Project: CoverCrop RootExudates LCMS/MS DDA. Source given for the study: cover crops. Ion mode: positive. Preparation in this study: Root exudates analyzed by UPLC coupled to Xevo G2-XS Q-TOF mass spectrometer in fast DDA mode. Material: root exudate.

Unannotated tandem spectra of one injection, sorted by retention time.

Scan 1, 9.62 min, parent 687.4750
133.086,100 / 89.060,36 / 177.112,35 / 221.136,25 / 177.122,25 / 73.066,17 / 161.119,16 / 179.135,15 /
185.194,14 / 100.953,14 / 117.093,12 / 71.082,11 / 441.279,10 / 599.430,10 / 71.086,10 / 173.154,10 /
176.106,9 / 684.054,8 / 131.058,8 / 189.116,7 / 118.097,7 / 267.185,7 / 678.788,7 / 173.087,7 /
223.160,7 / 547.325,7 / 139.145,6 / 610.324,6 / 159.097,6 / 210.111,6 / 265.165,6 / 309.188,6 /
490.572,6 / 85.099,5 / 133.886,5 / 323.030,5

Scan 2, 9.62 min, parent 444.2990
133.086,100 / 315.178,80 / 209.122,61 / 121.063,57 / 177.126,55 / 315.198,55 / 277.211,48 / 89.063,40 /
122.069,34 / 233.190,33 / 333.144,31 / 316.186,30 / 401.189,29 / 444.302,28 / 333.129,27 / 362.844,26 /
89.057,25 / 271.161,24 / 122.942,22 / 215.131,21 / 277.229,21 / 332.262,20 / 147.089,19 / 261.040,19 /
134.099,17 / 189.009,17 / 90.066,17 / 277.139,17 / 409.147,17 / 155.014,16 / 219.110,16 / 233.201,16 /
389.239,16 / 204.919,15 / 121.053,14 / 165.088,14

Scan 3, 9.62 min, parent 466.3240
376.319,100 / 376.336,33 / 377.318,21 / 395.325,11 / 299.995,4 / 376.297,4 / 397.464,3 / 427.211,3 /
261.156,3 / 262.099,3 / 171.015,3 / 239.865,3 / 426.309,3 / 121.099,3 / 301.165,3 / 154.088,2 /
215.084,2 / 425.230,2 / 281.004,2 / 431.283,2 / 221.040,2 / 369.280,2 / 165.926,2 / 193.128,2 /
352.240,2 / 370.211,2 / 221.098,2 / 270.899,2 / 382.318,2 / 384.260,2 / 407.333,2 / 441.932,2 /
131.080,2 / 172.010,2 / 177.112,2 / 244.169,2

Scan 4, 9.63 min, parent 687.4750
133.088,100 / 177.113,51 / 89.059,39 / 85.103,23 / 178.120,17 / 85.098,16 / 71.081,15 / 175.107,15 /
589.460,13 / 131.065,12 / 141.161,11 / 131.073,11 / 117.091,11 / 178.106,11 / 177.102,10 / 89.066,9 /
239.154,9 / 164.943,9 / 318.097,8 / 547.331,7 / 177.131,7 / 404.238,7 / 133.167,6 / 134.097,6 /
223.142,6 / 421.240,6 / 495.287,6 / 498.132,6 / 537.985,6 / 598.996,6 / 341.152,6 / 480.883,6 /
561.358,6 / 570.222,6 / 87.049,6 / 141.150,6

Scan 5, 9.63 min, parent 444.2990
121.066,100 / 315.181,80 / 133.085,50 / 89.063,42 / 165.091,40 / 385.221,35 / 315.957,33 / 165.098,32 /
199.083,32 / 93.072,25 / 189.012,24 / 233.206,24 / 89.059,20 / 147.068,20 / 277.223,20 / 278.216,20 /
316.185,20 / 194.064,18 / 220.142,18 / 222.129,18 / 332.691,18 / 363.052,18 / 361.245,18 / 386.024,18 /
164.111,17 / 300.989,17 / 333.134,17 / 341.094,17 / 362.157,17 / 362.172,17 / 368.993,17 / 411.256,17 /
233.019,16 / 233.050,16 / 94.068,15 / 317.167,15

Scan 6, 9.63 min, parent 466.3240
376.324,100 / 376.313,34 / 377.320,23 / 432.277,11 / 377.345,6 / 109.104,5 / 180.135,5 / 335.114,4 /
391.151,4 / 373.248,4 / 343.157,3 / 327.027,3 / 333.189,3 / 379.258,3 / 389.250,3 / 81.070,3 /
369.137,3 / 371.236,3 / 192.147,2 / 290.295,2 / 297.221,2 / 427.215,2 / 190.123,2 / 208.105,2 /
297.882,2 / 376.280,2 / 165.052,2 / 273.121,2 / 275.227,2 / 379.203,2 / 406.198,2 / 466.322,2 /
211.027,2 / 57.072,2 / 223.133,2 / 253.164,2

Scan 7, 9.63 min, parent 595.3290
572.828,100 / 447.716,95 / 595.327,74 / 226.969,70 / 454.172,58 / 114.089,52 / 400.163,47 / 299.122,45 /
554.024,45 / 456.044,44 / 511.237,44 / 461.251,41 / 311.982,38 / 335.146,38 / 212.071,36 / 416.268,36 /
289.268,33 / 348.094,33 / 455.252,33 / 491.135,33 / 551.176,33 / 301.138,31 / 317.276,31 / 209.164,28 /
226.888,28 / 314.273,28 / 554.093,28 / 559.303,28 / 578.340,28

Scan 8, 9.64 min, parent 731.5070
133.087,100 / 89.061,38 / 117.097,27 / 456.176,21 / 177.109,19 / 274.244,18 / 548.019,15 / 223.161,11 /
687.521,11 / 177.121,10 / 674.413,9 / 221.131,8 / 195.010,8 / 308.852,8 / 309.204,8 / 134.901,8 /
141.167,8 / 685.766,8 / 437.233,7 / 89.069,7 / 142.166,7 / 219.124,7 / 688.409,7 / 131.074,7 /
365.179,7 / 477.066,6 / 591.367,6 / 134.089,6 / 221.140,6 / 591.338,6 / 57.069,6 / 132.076,6 /
295.270,6 / 664.381,6 / 349.842,6 / 396.240,6

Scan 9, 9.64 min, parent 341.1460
301.143,100 / 281.161,7 / 319.194,6 / 301.081,6 / 245.082,5 / 235.158,4 / 139.007,4 / 207.122,4 /
263.140,4 / 119.080,4 / 172.086,4 / 301.236,3 / 192.094,3 / 276.176,3 / 169.095,3 / 193.097,3 /
267.130,3 / 69.035,3 / 85.064,3 / 249.133,3 / 208.133,3 / 179.080,3 / 171.084,3 / 208.141,3 /
95.859,3 / 169.104,3 / 233.064,3 / 277.129,3 / 156.100,2 / 223.150,2 / 127.058,2 / 245.043,2 /
324.225,2 / 119.089,2 / 178.081,2 / 299.274,2

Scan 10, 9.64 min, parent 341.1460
301.144,100 / 235.154,14 / 245.081,10 / 212.941,7 / 207.114,7 / 171.012,6 / 301.080,6 / 206.119,6 /
207.126,5 / 248.254,5 / 233.107,5 / 219.012,4 / 193.105,4 / 301.227,4 / 129.067,4 / 131.093,4 /
245.070,4 / 300.219,4 / 95.056,4 / 211.109,3 / 260.918,3 / 172.093,3 / 254.160,3 / 170.910,3 /
105.071,3 / 170.115,3 / 248.125,3 / 128.069,3 / 179.095,3 / 221.100,3 / 171.117,3 / 117.072,2 /
120.082,2 / 220.124,2 / 253.162,2 / 149.102,2

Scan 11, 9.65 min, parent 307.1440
218.065,100 / 95.089,78 / 219.144,69 / 211.156,67 / 235.120,66 / 187.152,52 / 186.979,49 / 140.903,48 /
156.876,41 / 261.177,38 / 224.121,37 / 109.108,36 / 292.117,36 / 224.133,34 / 262.209,34 / 133.067,33 /
290.120,33 / 180.953,32 / 149.125,30 / 237.043,30 / 150.082,29 / 290.099,29 / 154.063,27 / 226.958,27 /
93.070,26 / 161.116,26 / 182.070,26 / 184.880,26 / 119.084,25 / 147.011,25 / 209.116,25 / 221.173,25 /
232.122,25 / 257.241,25 / 302.359,25

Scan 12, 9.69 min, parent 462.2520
124.086,100 / 89.063,77 / 261.050,71 / 89.068,63 / 462.254,47 / 150.105,40 / 381.204,39 / 155.096,38 /
284.949,33 / 318.920,31 / 146.090,27 / 363.105,27 / 380.084,26 / 183.181,25 / 380.236,25 / 73.034,24 /
205.142,24 / 253.128,24 / 256.157,24 / 90.066,23 / 167.120,23 / 262.047,23 / 380.111,23 / 245.153,22 /
345.200,22 / 175.083,21 / 335.196,21 / 221.127,20 / 292.228,20 / 310.180,20 / 370.208,20 / 147.114,19 /
233.075,19 / 243.109,19 / 338.776,19 / 377.234,19

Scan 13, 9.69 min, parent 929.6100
929.602,100 / 574.784,1 / 428.301,1 / 615.830,1 / 888.961,1 / 811.236,1 / 883.276,1 / 746.914,1

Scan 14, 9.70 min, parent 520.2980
498.313,100 / 415.243,74

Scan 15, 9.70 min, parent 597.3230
520.327,100 / 133.093,86 / 400.186,84 / 569.305,84 / 115.073,65 / 477.171,60 / 189.023,56 / 387.091,56

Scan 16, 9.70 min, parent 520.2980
520.321,100

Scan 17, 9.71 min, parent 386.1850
223.218,100 / 305.292,90 / 305.309,65 / 223.229,53 / 269.128,32 / 330.156,19 / 284.146,19 / 329.146,16 /
270.132,16 / 305.277,15 / 299.085,15 / 358.097,15 / 206.075,14 / 368.188,11 / 142.989,11 / 346.211,10 /
331.145,8 / 331.160,8 / 228.076,8 / 268.126,8 / 139.966,7 / 195.893,7 / 182.033,7 / 195.055,7 /
297.106,7 / 193.095,7 / 203.069,7 / 173.014,7 / 213.015,7 / 305.100,7 / 156.974,6 / 208.059,6 /
222.979,6 / 257.104,6 / 271.078,6 / 166.128,6

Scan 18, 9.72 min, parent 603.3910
133.088,100 / 277.216,64 / 89.061,31 / 233.186,24 / 233.198,20 / 165.092,18 / 121.068,15 / 190.123,13 /
234.192,12 / 603.388,12 / 177.108,12 / 321.239,9 / 467.162,9 / 522.100,9 / 177.118,9 / 131.066,8 /
259.201,8 / 147.086,7 / 121.061,7 / 178.126,6 / 399.175,6 / 134.092,5 / 165.103,5 / 211.128,5 /
521.101,5 / 177.095,5 / 107.086,5 / 221.148,5 / 225.088,4 / 260.207,4 / 303.243,4 / 485.002,4 /
365.275,4 / 194.127,4 / 467.323,4 / 477.105,4

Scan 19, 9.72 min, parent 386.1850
305.298,100 / 223.216,55 / 330.165,17 / 330.151,15 / 329.146,13 / 223.234,10 / 288.995,7 / 305.900,6 /
130.996,4 / 227.889,4 / 156.984,4 / 209.075,3 / 345.832,3 / 372.141,3 / 176.965,3 / 269.119,3 /
284.142,3 / 304.285,3 / 261.026,3 / 282.129,3 / 287.013,3 / 215.022,3 / 231.010,3 / 305.191,3 /
206.122,2 / 107.039,2 / 239.021,2 / 268.125,2 / 270.128,2 / 332.079,2 / 382.162,2 / 150.966,2 /
153.126,2 / 259.893,2 / 281.140,2 / 283.130,2

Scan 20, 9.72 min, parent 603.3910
133.088,100 / 277.219,96 / 233.192,37 / 89.063,28 / 89.057,18 / 177.115,16 / 121.064,16 / 235.145,15 /
89.070,14 / 87.048,13 / 166.097,13 / 177.122,12 / 304.226,11 / 383.185,11 / 134.092,10 / 212.150,9 /
247.200,9 / 201.163,8 / 348.155,8 / 603.385,8 / 359.202,8 / 405.178,8 / 233.270,7 / 211.131,6 /
131.075,6 / 570.349,6 / 165.088,6 / 167.111,6 / 87.042,6 / 88.065,6 / 408.693,6 / 119.086,5 /
150.093,5 / 234.193,5 / 493.354,5 / 97.095,5

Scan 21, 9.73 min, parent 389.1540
220.994,100 / 189.983,67 / 188.986,49 / 361.085,32 / 221.993,31 / 317.085,29 / 215.021,26 / 211.990,24 /
303.074,22 / 325.966,22 / 260.140,17 / 261.029,16 / 263.028,16 / 185.080,14 / 248.959,14 / 336.963,13 /
245.018,13 / 166.134,12 / 186.959,12 / 249.022,12 / 285.071,11 / 112.993,11 / 217.020,11 / 217.042,11 /
250.950,11 / 187.032,11 / 158.978,10 / 159.975,10 / 376.968,10 / 113.031,9 / 190.982,9 / 221.024,9 /
132.987,9 / 167.984,8 / 179.986,8 / 197.035,8

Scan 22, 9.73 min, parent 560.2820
324.131,100 / 352.165,80 / 296.103,66 / 268.070,54 / 380.193,53 / 352.661,30 / 380.697,26 / 240.038,14 /
352.677,14 / 264.094,12 / 212.004,12 / 273.100,12 / 353.170,10 / 325.139,9 / 266.092,7 / 292.133,7 /
292.118,6 / 297.108,6 / 335.790,5 / 353.158,5 / 301.126,5 / 238.056,5 / 236.070,5 / 352.141,4 /
245.074,4 / 343.104,4 / 217.033,3 / 535.140,3 / 259.067,3 / 251.116,3 / 166.087,3 / 501.232,3 /
177.112,3 / 117.089,3 / 158.007,3 / 236.054,3

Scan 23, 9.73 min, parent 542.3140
517.337,100 / 476.290,99 / 133.084,61 / 506.751,57 / 102.069,52 / 380.690,52 / 341.054,46 / 383.196,44 /
475.108,40 / 114.090,35 / 501.134,35

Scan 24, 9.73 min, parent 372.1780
172.016,100 / 172.008,69 / 204.022,35 / 200.043,33 / 175.014,21 / 196.996,20 / 202.041,18 / 163.005,15 /
181.024,15 / 323.065,14 / 367.170,14 / 349.049,12 / 311.100,11 / 127.029,11 / 197.055,10 / 211.051,9 /
149.006,9 / 173.003,9 / 140.001,8 / 293.076,8 / 320.075,8 / 281.017,8 / 208.030,8 / 152.007,7 /
343.014,7 / 283.097,7 / 129.021,7 / 263.150,6 / 248.994,6 / 359.086,6 / 223.004,6 / 269.089,6 /
321.061,6 / 239.045,5 / 267.110,5 / 288.098,5

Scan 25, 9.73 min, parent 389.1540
188.984,100 / 220.995,55 / 317.088,36 / 189.980,33 / 189.988,28 / 221.988,24 / 303.072,23 / 249.020,22 /
285.036,20 / 217.018,19 / 218.019,18 / 150.975,17 / 188.953,17 / 307.311,17 / 275.083,16 / 306.014,16 /
263.035,16 / 378.981,16 / 191.030,16 / 186.950,14 / 168.980,14 / 219.014,14 / 305.907,14 / 213.003,13 /
305.027,13 / 380.983,13 / 305.015,13 / 179.982,12 / 306.324,12 / 362.089,12 / 158.985,12 / 249.029,12 /
149.973,11 / 215.031,11 / 244.054,11 / 306.035,11

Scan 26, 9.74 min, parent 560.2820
352.164,100 / 296.104,94 / 324.131,82 / 380.194,53 / 352.666,44 / 268.072,33 / 380.694,33 / 240.036,23 /
264.090,20 / 245.066,15 / 353.167,11 / 292.133,11 / 301.126,8 / 381.199,7 / 297.103,7 / 266.100,7 /
240.046,7 / 380.711,7 / 236.061,6 / 294.124,6 / 266.089,6 / 212.000,5 / 381.187,5 / 177.112,5 /
238.063,5 / 89.071,5 / 195.040,5 / 89.062,4 / 413.025,4 / 217.034,4 / 241.039,4 / 325.138,4 /
167.016,4 / 384.207,4 / 188.105,4 / 144.075,4

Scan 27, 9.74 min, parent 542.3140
243.151,100 / 497.129,56 / 441.806,52 / 133.080,51 / 335.191,46 / 461.373,46 / 305.182,43 / 336.006,41 /
257.176,38 / 290.273,36 / 296.092,36 / 325.110,34 / 484.142,34 / 525.331,34 / 326.320,33 / 372.172,33 /
485.321,33 / 387.218,31 / 394.145,31 / 480.215,31 / 89.056,29 / 89.061,29 / 123.113,29 / 155.102,29 /
293.070,29 / 376.831,29 / 425.104,29

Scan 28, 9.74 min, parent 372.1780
172.009,100 / 204.016,42 / 267.117,25 / 196.025,18 / 180.012,16 / 293.086,14 / 204.031,13 / 171.020,12 /
226.067,11 / 268.119,10 / 290.112,9 / 259.128,9 / 291.289,9 / 173.009,9 / 359.086,9 / 137.067,8 /
201.062,8 / 225.039,8 / 343.737,8 / 155.004,7 / 232.047,7 / 208.038,7 / 149.004,6 / 181.004,6 /
151.008,6 / 221.032,6 / 323.133,6 / 129.006,5 / 151.001,5 / 273.033,5 / 357.068,5 / 367.152,5 /
95.086,5 / 163.004,5 / 196.994,5 / 227.071,5

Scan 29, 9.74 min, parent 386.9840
305.304,100 / 223.221,51 / 170.011,35 / 219.999,34 / 313.120,33 / 159.080,30 / 243.024,26 / 240.108,21 /
143.965,20 / 341.219,20 / 330.984,20 / 144.948,19 / 255.038,18 / 249.115,16 / 138.029,16 / 139.964,15 /
262.120,15 / 145.024,14 / 223.195,14 / 239.176,14 / 315.199,14 / 189.019,13 / 201.025,13 / 330.411,13 /
371.131,13 / 131.088,13 / 209.074,13 / 233.082,13 / 305.191,13 / 161.130,12 / 171.034,12 / 347.278,12 /
144.064,12 / 157.971,12 / 201.009,12 / 207.913,12

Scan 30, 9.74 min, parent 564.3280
80.059,100 / 269.224,25 / 383.204,24 / 407.247,19 / 89.062,18 / 341.861,18 / 262.766,17 / 384.221,17 /
436.738,16 / 252.202,15 / 415.509,15 / 477.789,15 / 128.074,15 / 562.343,15 / 287.034,14 / 441.815,14 /
247.794,14 / 102.066,13 / 317.981,13 / 175.036,12 / 225.073,12 / 412.338,12 / 467.551,12 / 105.037,11 /
196.129,11 / 232.013,11 / 293.221,11 / 399.171,11 / 466.369,11

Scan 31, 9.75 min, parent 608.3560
133.088,100 / 487.724,62 / 503.399,54

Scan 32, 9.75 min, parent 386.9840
305.300,100 / 223.222,91 / 274.133,70 / 253.158,62 / 305.287,60 / 223.210,59 / 170.016,52 / 173.105,42 /
233.071,41 / 204.959,39 / 340.091,38 / 123.054,36 / 373.139,35 / 261.034,34 / 159.074,32 / 362.669,32 /
347.201,29 / 377.182,29 / 272.960,28 / 370.265,27 / 168.101,27 / 191.186,27 / 253.145,27 / 330.152,26 /
248.055,25 / 328.143,25 / 151.005,23 / 260.133,23 / 312.160,22 / 87.014,21 / 91.056,20 / 156.983,20 /
97.062,19 / 133.977,19 / 167.081,19 / 187.981,19

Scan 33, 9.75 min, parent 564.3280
441.811,100 / 89.060,69 / 102.066,65 / 203.059,51 / 375.295,51 / 305.082,47 / 177.126,45 / 124.077,44 /
324.129,44 / 421.924,44 / 480.354,44 / 487.074,44 / 523.297,44 / 205.075,42 / 373.167,42 / 423.826,40 /
520.272,40 / 523.346,40 / 121.062,38 / 284.980,38 / 305.091,38 / 307.131,38 / 441.975,38 / 511.434,38 /
524.429,38 / 554.149,38 / 560.999,38 / 148.930,36 / 368.786,36 / 412.958,36 / 474.446,36 / 442.801,35 /
463.135,35 / 95.082,33 / 204.064,33 / 211.127,33

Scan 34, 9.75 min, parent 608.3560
133.093,100 / 131.039,88 / 446.952,68 / 562.849,65 / 569.335,65 / 222.935,63

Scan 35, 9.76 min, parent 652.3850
281.851,100 / 459.484,81 / 585.169,76 / 233.073,74 / 386.233,71 / 174.948,69 / 417.264,69 / 582.189,69 /
133.086,59 / 473.106,57 / 596.795,57

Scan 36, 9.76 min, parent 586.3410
400.199,100 / 577.313,54 / 384.883,40 / 133.089,33 / 469.137,33 / 244.245,30 / 385.212,29 / 541.254,29 /
145.130,26 / 154.057,24 / 177.113,24 / 325.089,24 / 373.817,24 / 575.278,24 / 461.372,23 / 123.942,22 /
256.928,22 / 310.118,22 / 488.414,22 / 102.065,21 / 285.130,21 / 345.288,21 / 208.106,20 / 315.200,20 /
460.750,20 / 504.960,20 / 536.995,20 / 575.781,20 / 579.475,20

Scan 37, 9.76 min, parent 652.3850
522.351,100 / 199.120,64 / 471.844,51 / 631.379,49 / 645.435,49 / 241.088,46 / 381.106,43 / 343.983,40 /
354.199,40 / 608.347,40 / 447.166,37 / 502.923,37 / 553.820,37 / 236.850,36 / 432.836,34 / 451.259,34 /
569.495,34 / 588.696,34 / 167.188,31 / 244.173,31 / 486.781,31 / 635.218,31 / 119.083,30 / 361.145,30 /
383.206,30 / 87.040,29 / 178.128,29 / 280.970,29 / 360.273,29 / 243.152,27 / 649.714,27 / 221.127,26 /
471.771,26 / 487.044,26 / 571.097,26 / 573.926,26

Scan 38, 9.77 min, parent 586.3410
133.087,100 / 315.202,95 / 412.241,95 / 439.102,75 / 117.100,73 / 155.097,70 / 415.162,70 / 97.106,66 /
174.079,66 / 387.226,64 / 177.115,61 / 193.125,61 / 378.415,61 / 509.308,59 / 73.028,57 / 242.182,57 /
265.238,57 / 302.143,57 / 461.211,55 / 541.085,55 / 221.142,50 / 368.174,50 / 413.350,50 / 569.345,50 /
577.350,50 / 569.376,48 / 223.164,45 / 234.073,45 / 283.174,45 / 152.092,43 / 463.250,43 / 570.411,43 /
573.817,43 / 278.093,41 / 351.695,41 / 529.341,41

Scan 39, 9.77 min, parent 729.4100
729.416,100 / 630.247,10 / 344.228,8 / 375.233,8 / 101.063,6 / 400.192,5 / 627.414,5 / 510.331,5 /
654.001,5 / 115.079,4 / 531.201,4 / 501.256,4 / 415.217,4 / 487.161,4 / 593.847,4 / 275.098,3 /
349.996,3 / 564.298,3 / 620.280,3 / 625.434,3 / 649.217,3 / 662.395,3 / 712.123,3

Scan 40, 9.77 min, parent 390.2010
85.101,100 / 128.067,77 / 207.148,70 / 248.180,56 / 323.208,56 / 355.277,56 / 275.163,49 / 120.079,46 /
134.964,46 / 140.937,46 / 206.887,46 / 218.931,46 / 309.192,46 / 331.177,46 / 360.741,46 / 269.157,44 /
271.832,44 / 135.116,42 / 277.118,42 / 333.235,42 / 344.268,42
